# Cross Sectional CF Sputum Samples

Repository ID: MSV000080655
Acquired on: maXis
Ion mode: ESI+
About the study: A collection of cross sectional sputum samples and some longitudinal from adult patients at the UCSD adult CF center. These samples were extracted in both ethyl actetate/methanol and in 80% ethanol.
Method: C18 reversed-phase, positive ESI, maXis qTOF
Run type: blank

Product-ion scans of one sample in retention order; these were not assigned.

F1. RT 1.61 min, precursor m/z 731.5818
85.1016   0.05 / 86.0978   0.09 / 97.1017   0.04 / 101.0590   0.05
109.1026   0.04 / 119.0821   0.04 / 121.1045   0.06 / 136.9534   0.04
176.1409   0.04 / 184.0734   1.00 / 185.0771   0.11 / 265.2582   0.04
279.2598   0.05 / 289.3282   0.05 / 307.2948   0.07 / 337.2823   0.06
338.2715   0.10 / 339.2878   0.28 / 340.2890   0.05 / 373.1005   0.04
380.1914   0.04 / 392.2903   0.08 / 402.9373   0.05 / 464.3686   0.05
478.3691   0.04 / 541.1987   0.04 / 553.2286   0.04 / 581.4419   0.04

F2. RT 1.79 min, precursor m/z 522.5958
166.0735   0.04 / 176.1171   0.05 / 184.0706   0.14 / 185.2172   0.03
218.2229   0.06 / 238.1728   0.10 / 240.2820   0.09 / 247.9785   0.05
264.2070   0.03 / 268.1964   0.03 / 268.2973   0.06 / 270.3146   0.14
271.3210   0.06 / 298.0251   0.05 / 299.2206   0.03 / 305.8627   0.04
339.2861   0.13 / 347.1948   0.04 / 363.1952   0.04 / 372.2715   0.03
392.3298   0.07 / 409.4678   0.05 / 481.8624   0.05 / 482.2421   0.04
505.3033   0.03 / 506.5195   0.05 / 512.5323   0.08 / 517.2687   0.03
519.3370   0.05 / 522.5953   1.00

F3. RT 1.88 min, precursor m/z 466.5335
95.0945   0.11 / 149.0348   0.08 / 152.1156   0.08 / 161.0977   0.09
177.0045   0.06 / 184.0717   0.07 / 234.2132   0.09 / 248.0910   0.11
295.2106   0.07 / 333.0947   0.08 / 338.9543   0.05 / 384.2874   0.08
392.9597   0.05 / 393.2198   0.07 / 393.9849   0.09 / 453.1448   0.08
460.1625   0.05 / 464.2992   0.06 / 466.5340   1.00

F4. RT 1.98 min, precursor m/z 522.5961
86.1021   0.02 / 88.0368   0.02 / 124.0728   0.03 / 133.0903   0.03
158.9805   0.02 / 162.0455   0.02 / 177.1210   0.02 / 181.8830   0.02
184.0746   0.02 / 193.8539   0.02 / 215.1213   0.03 / 215.7661   0.02
238.0808   0.02 / 268.2876   0.02 / 270.3153   0.03 / 283.1366   0.02
309.1814   0.02 / 310.2415   0.02 / 341.2986   0.03 / 344.8283   0.02
349.2871   0.02 / 369.3890   0.02 / 377.2706   0.02 / 389.2725   0.02
394.4629   0.03 / 400.2082   0.02 / 423.4593   0.02 / 439.2592   0.02
454.1106   0.03 / 470.3594   0.02 / 483.2817   0.02 / 484.8737   0.02
502.3228   0.02 / 515.2859   0.03 / 520.5609   0.02 / 522.5966   1.00

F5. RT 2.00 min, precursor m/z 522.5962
117.0903   0.02 / 133.0879   0.02 / 140.0661   0.02 / 161.1306   0.02
178.0056   0.02 / 184.0760   0.02 / 185.0764   0.02 / 191.0903   0.02
192.2324   0.02 / 205.0886   0.02 / 213.2388   0.02 / 215.2727   0.02
219.9765   0.02 / 242.0910   0.02 / 268.2711   0.02 / 270.3127   0.04
271.3109   0.02 / 285.0932   0.02 / 297.8190   0.02 / 298.2102   0.02
312.7955   0.02 / 325.9966   0.02 / 327.2073   0.02 / 341.3059   0.02
367.7057   0.03 / 386.2111   0.02 / 388.0925   0.02 / 417.4709   0.02
431.3206   0.02 / 479.2996   0.02 / 490.5233   0.02 / 494.1623   0.02
500.9288   0.02 / 508.5255   0.02 / 520.8009   0.03 / 522.5959   1.00

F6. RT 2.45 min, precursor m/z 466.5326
103.9512   0.11 / 133.0903   0.08 / 150.0466   0.07 / 177.1079   0.10
180.9995   0.10 / 184.8928   0.09 / 189.8725   0.07 / 196.7711   0.11
198.8624   0.08 / 204.9295   0.10 / 213.1201   0.08 / 232.2312   0.10
242.2831   0.17 / 244.9048   0.11 / 268.2943   0.06 / 289.1830   0.15
291.1945   0.12 / 318.6665   0.08 / 325.1577   0.07 / 346.3954   0.12
364.3177   0.08 / 366.3277   0.11 / 376.1750   0.12 / 380.2692   0.07
387.4550   0.08 / 399.2668   0.06 / 422.2863   0.05 / 442.4441   0.12
454.7508   0.09 / 464.8702   0.09 / 466.5336   1.00

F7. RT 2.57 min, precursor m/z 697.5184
79.0531   0.05 / 93.0661   0.05 / 95.0848   0.10 / 97.0996   0.05
107.0792   0.05 / 121.0970   0.05 / 124.9711   0.05 / 125.0007   0.10
146.9819   0.08 / 155.0127   0.05 / 161.1395   0.06 / 175.1318   0.05
179.0122   0.05 / 184.0728   0.81 / 185.0751   0.06 / 217.1932   0.07
219.2076   0.05 / 231.1174   0.05 / 233.1709   0.05 / 264.2391   0.06
266.1815   0.06 / 279.2708   0.08 / 281.2729   0.05 / 285.2342   0.05
296.8455   0.05 / 306.2813   0.06 / 337.2713   1.00 / 337.3365   0.05
338.2730   0.08 / 339.2838   0.05 / 364.2568   0.27 / 422.8864   0.06
514.4679   0.08 / 559.5013   0.13 / 638.4461   0.08 / 639.4570   0.08

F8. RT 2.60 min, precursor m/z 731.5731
97.0988   0.08 / 121.0992   0.09 / 123.1158   0.07 / 135.1205   0.08
179.1825   0.09 / 184.0713   1.00 / 185.0791   0.12 / 185.1251   0.08
189.1607   0.09 / 191.1783   0.07 / 226.9525   0.07 / 233.2256   0.10
247.2474   0.09 / 258.8223   0.10 / 282.2039   0.09 / 299.2479   0.08
307.2946   0.14 / 331.2724   0.08 / 337.2740   0.20 / 338.2790   0.26
339.2874   0.54 / 340.2927   0.18 / 364.2911   0.18 / 364.9017   0.08
365.3006   0.09 / 389.2761   0.09 / 392.2890   0.20 / 417.2273   0.08
419.2397   0.08 / 501.3694   0.08 / 544.5006   0.11 / 551.5051   0.08
589.5494   0.16 / 590.5507   0.08 / 669.4976   0.11 / 729.2750   0.08

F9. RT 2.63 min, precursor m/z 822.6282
72.9252   0.07 / 109.0963   0.09 / 124.9311   0.10 / 140.0638   0.08
146.9800   0.09 / 153.8663   0.10 / 163.1531   0.07 / 174.0496   0.08
175.1291   0.08 / 184.0723   1.00 / 243.8511   0.08 / 258.9375   0.08
285.0060   0.09 / 305.9765   0.15 / 337.2693   0.08 / 444.1973   0.09
484.1689   0.08 / 560.1276   0.09 / 579.4563   0.07 / 585.5087   0.07
594.0197   0.08 / 595.2559   0.07 / 626.8253   0.09 / 637.5865   0.11
638.3497   0.09 / 663.6326   0.08 / 754.7245   0.09 / 761.5529   0.10
763.6361   0.08 / 766.5584   0.10 / 818.0218   0.08 / 819.3926   0.09
819.6145   0.08 / 820.6121   0.13 / 821.1234   0.08 / 822.6311   0.15

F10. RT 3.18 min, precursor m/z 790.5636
149.8372   0.08 / 179.1618   0.07 / 182.1301   0.09 / 184.0743   1.00
185.0736   0.19 / 186.0816   0.07 / 198.9700   0.16 / 216.9232   0.08
227.1940   0.08 / 242.0453   0.09 / 315.0258   0.07 / 337.2629   0.07
339.2868   0.14 / 340.2947   0.10 / 356.8630   0.09 / 470.8218   0.08
487.1449   0.07 / 547.3029   0.07 / 581.3281   0.07 / 603.5375   0.15
604.5464   0.11 / 605.5429   0.22 / 606.5576   0.13 / 669.5316   0.08
672.6935   0.08 / 702.5506   0.07 / 724.5616   0.07 / 725.5583   0.11
726.5311   0.07 / 726.6008   0.07 / 731.5003   0.08 / 731.5438   0.07
732.4932   0.11 / 788.5657   0.14 / 788.6112   0.07 / 790.5746   0.08

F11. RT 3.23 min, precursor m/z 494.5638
148.0273   0.17 / 158.9689   0.17 / 163.0062   0.20 / 163.1484   0.19
170.9222   0.27 / 176.0640   0.20 / 184.8904   0.47 / 185.8944   0.25
191.0138   0.15 / 206.1009   0.23 / 207.1181   0.20 / 211.0561   0.19
218.8668   0.17 / 221.1195   0.16 / 228.2318   0.25 / 230.1126   0.20
230.9849   0.15 / 242.0544   0.17 / 242.2970   0.20 / 256.2611   0.17
271.3214   0.15 / 284.2855   0.26 / 286.3236   0.23 / 298.9769   0.16
309.1040   0.19 / 327.1289   0.24 / 335.1413   0.20 / 345.0540   0.21
357.1482   0.19 / 365.1707   0.20 / 368.0840   0.15 / 427.3262   0.18
451.9364   0.22 / 466.0457   0.16 / 492.5445   0.19 / 494.5663   1.00

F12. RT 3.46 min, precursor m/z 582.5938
82.9462   0.11 / 85.1000   0.13 / 104.0061   0.12 / 125.0938   0.10
135.0101   0.10 / 165.0942   0.10 / 168.0962   0.09 / 171.1070   0.09
190.0193   0.14 / 216.9182   0.10 / 242.8549   0.13 / 244.9769   0.09
254.8695   0.09 / 262.2629   0.10 / 273.8982   0.11 / 281.2944   0.51
281.3306   0.14 / 282.2783   1.00 / 282.3250   0.09 / 283.2838   0.38
283.3414   0.11 / 284.2813   0.13 / 299.3055   0.33 / 299.3365   0.09
300.3130   0.13 / 311.2761   0.09 / 311.3036   0.10 / 312.7438   0.09
313.0392   0.10 / 314.8355   0.09 / 341.9191   0.11 / 492.5436   0.09
537.5260   0.16 / 540.6130   0.09 / 543.1025   0.12 / 569.3129   0.12

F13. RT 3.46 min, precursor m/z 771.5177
79.0569   0.06 / 81.0633   0.05 / 86.0987   0.06 / 95.0890   0.06
105.0100   0.06 / 123.1228   0.07 / 135.1141   0.05 / 164.0088   0.10
175.1113   0.06 / 182.0176   0.05 / 184.0736   1.00 / 185.0791   0.12
186.0817   0.06 / 193.2460   0.06 / 195.0023   0.25 / 239.2377   0.05
243.9450   0.05 / 301.1157   0.06 / 316.9731   0.06 / 328.0144   0.07
342.3112   0.06 / 361.2742   0.11 / 361.3082   0.06 / 400.8223   0.06
446.7329   0.05 / 490.9786   0.06 / 496.7481   0.06 / 577.5130   0.06
599.5046   0.08 / 604.5428   0.06 / 709.5157   0.06 / 729.4828   0.09
730.5074   0.06 / 731.4974   0.07 / 732.5398   0.06 / 768.4915   0.05

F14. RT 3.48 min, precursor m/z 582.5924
52.0592   0.13 / 87.9755   0.11 / 107.9660   0.13 / 131.0916   0.11
135.0148   0.10 / 150.0661   0.10 / 163.0039   0.11 / 175.0088   0.13
175.0403   0.11 / 176.0699   0.14 / 176.0746   0.12 / 184.8824   0.12
190.0181   0.10 / 217.9242   0.13 / 236.2814   0.11 / 242.8596   0.19
252.1886   0.10 / 255.2474   0.10 / 260.8549   0.12 / 281.2915   0.49
282.2769   1.00 / 282.3247   0.14 / 283.2802   0.33 / 296.3263   0.10
299.3039   0.60 / 300.3130   0.11 / 320.8534   0.11 / 375.3201   0.10
386.1383   0.10 / 446.2164   0.10 / 452.4909   0.13 / 453.5021   0.11
493.5280   0.13 / 537.5322   0.15 / 579.5182   0.10 / 580.6365   0.13
